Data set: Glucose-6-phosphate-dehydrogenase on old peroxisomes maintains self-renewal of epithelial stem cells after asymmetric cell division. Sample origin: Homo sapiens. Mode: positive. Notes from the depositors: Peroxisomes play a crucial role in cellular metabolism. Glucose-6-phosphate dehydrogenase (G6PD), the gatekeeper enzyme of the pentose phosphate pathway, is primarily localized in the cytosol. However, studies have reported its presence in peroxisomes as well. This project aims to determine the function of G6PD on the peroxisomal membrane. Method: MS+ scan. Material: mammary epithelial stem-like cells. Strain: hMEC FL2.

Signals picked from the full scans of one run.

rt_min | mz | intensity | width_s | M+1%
6.51 | 492.400 | 7.5e3 | 12 | -
6.54 | 451.200 | 5.9e3 | 10 | -
6.85 | 402.200 | 1.4e3 | 8 | -
7.15 | 413.200 | 3.3e3 | 35 | -
7.15 | 409.100 | 1.4e3 | 14 | -
7.25 | 538.100 | 5.4e3 | 8 | -
8.20 | 553.400 | 5.3e3 | 26 | -
8.34 | 413.100 | 1.9e3 | 20 | -
8.68 | 612.100 | 2.7e3 | 10 | -
8.88 | 430.400 | 2.6e3 | 22 | -
9.42 | 675.400 | 1.7e4 | 30 | -
9.87 | 705.400 | 1.1e4 | 18 | -
10.24 | 730.400 | 1.1e5 | 12 | -
11.39 | 536.100 | 2.1e4 | 14 | -
12.75 | 611.100 | 3.3e4 | 12 | -
12.95 | 680.400 | 1.4e5 | 12 | -
12.95 | 663.400 | 2.6e4 | 14 | -
15.36 | 815.700 | 3.7e4 | 26 | -
16.10 | 815.700 | 7.6e3 | 28 | -
16.24 | 813.700 | 1.6e4 | 31 | -
16.64 | 647.400 | 7.8e4 | 14 | 32
16.98 | 842.700 | 5.9e3 | 16 | -
17.09 | 815.700 | 6.1e4 | 28 | -
17.09 | 817.700 | 9.0e3 | 12 | -
17.22 | 870.700 | 4.1e3 | 12 | -
17.36 | 842.700 | 3.7e3 | 16 | -
17.80 | 816.700 | 1.1e4 | 12 | -
17.90 | 680.400 | 2.1e3 | 18 | -
18.31 | 908.200 | 2.9e3 | 10 | -
18.95 | 413.200 | 1.7e3 | 14 | -
19.05 | 680.400 | 3.5e3 | 33 | -
19.12 | 847.200 | 3.3e3 | 8 | -
19.12 | 413.100 | 2.7e3 | 18 | -
19.12 | 844.700 | 2.5e3 | 22 | -
19.22 | 843.700 | 2.4e3 | 26 | -
19.43 | 898.700 | 5.4e3 | 20 | -
19.83 | 872.700 | 2.5e3 | 33 | -
19.87 | 898.700 | 2.6e3 | 24 | -
20.04 | 722.400 | 2.4e3 | 14 | -
20.14 | 413.200 | 2.2e3 | 31 | -
20.37 | 431.000 | 1.4e3 | 14 | -
20.51 | 880.700 | 3.8e4 | 16 | -
20.51 | 926.700 | 3.9e3 | 39 | -
20.54 | 922.700 | 9.6e3 | 10 | -
20.54 | 901.700 | 4.5e3 | 35 | -
20.54 | 681.400 | 2.8e3 | 18 | -
20.68 | 792.700 | 3.6e3 | 10 | -
20.82 | 900.700 | 8.8e3 | 22 | -
20.82 | 680.400 | 4.4e3 | 53 | -
21.09 | 768.700 | 6.3e3 | 8 | -
21.12 | 821.700 | 1.8e4 | 10 | 28
21.12 | 795.700 | 1.0e4 | 10 | -
21.15 | 846.700 | 3.2e4 | 14 | 62
21.22 | 872.700 | 1.5e4 | 10 | -
21.29 | 898.700 | 8.9e3 | 8 | -
21.43 | 829.700 | 2.0e6 | 12 | -
21.46 | 831.700 | 2.8e5 | 12 | -
21.46 | 848.700 | 2.5e5 | 10 | 35
21.46 | 828.700 | 1.0e5 | 10 | -
21.46 | 822.700 | 7.3e4 | 12 | -
21.49 | 830.800 | 6.0e5 | 14 | -
21.49 | 871.800 | 7.8e4 | 14 | 68
21.73 | 876.800 | 6.6e5 | 12 | -
21.73 | 850.700 | 3.0e5 | 12 | -
21.76 | 902.800 | 4.2e5 | 12 | -
21.76 | 877.700 | 2.9e5 | 12 | -
21.97 | 878.700 | 4.8e5 | 6 | -
21.97 | 879.800 | 2.8e5 | 14 | -
22.00 | 904.800 | 4.6e5 | 12 | 88
22.00 | 930.800 | 1.4e5 | 6 | -
22.17 | 906.800 | 2.4e5 | 14 | 36
22.17 | 881.800 | 5.4e4 | 12 | 40
22.34 | 960.800 | 6.2e4 | 16 | -
22.34 | 908.800 | 4.2e4 | 12 | -
22.37 | 934.800 | 5.9e4 | 10 | -
22.37 | 961.900 | 5.6e4 | 8 | -
22.51 | 962.900 | 1.8e4 | 16 | -
22.51 | 936.800 | 7.3e3 | 14 | -
22.54 | 988.900 | 4.4e4 | 14 | 58
22.71 | 990.900 | 2.7e4 | 10 | 77
22.71 | 964.900 | 9.7e3 | 10 | -
23.09 | 430.900 | 2.3e3 | 12 | -
23.12 | 408.200 | 1.8e3 | 10 | -
23.22 | 427.100 | 2.1e3 | 14 | -
23.29 | 422.200 | 1.7e3 | 14 | -
23.76 | 404.200 | 1.5e3 | 16 | -
23.97 | 427.200 | 1.9e3 | 39 | -
24.00 | 413.200 | 1.3e3 | 12 | -
24.27 | 548.400 | 1.3e3 | 12 | -
24.71 | 408.200 | 2.0e3 | 10 | -
24.85 | 414.200 | 1.1e3 | 16 | -
24.98 | 553.400 | 2.1e3 | 65 | -
25.12 | 680.400 | 3.1e3 | 51 | -
25.19 | 402.200 | 1.6e3 | 10 | -
25.80 | 431.000 | 2.4e3 | 8 | -
25.87 | 680.400 | 3.0e3 | 37 | -
26.00 | 681.400 | 1.1e3 | 20 | -
26.07 | 413.100 | 1.9e3 | 16 | -
26.27 | 556.800 | 1.3e3 | 20 | -
26.51 | 634.800 | 3.3e3 | 20 | -
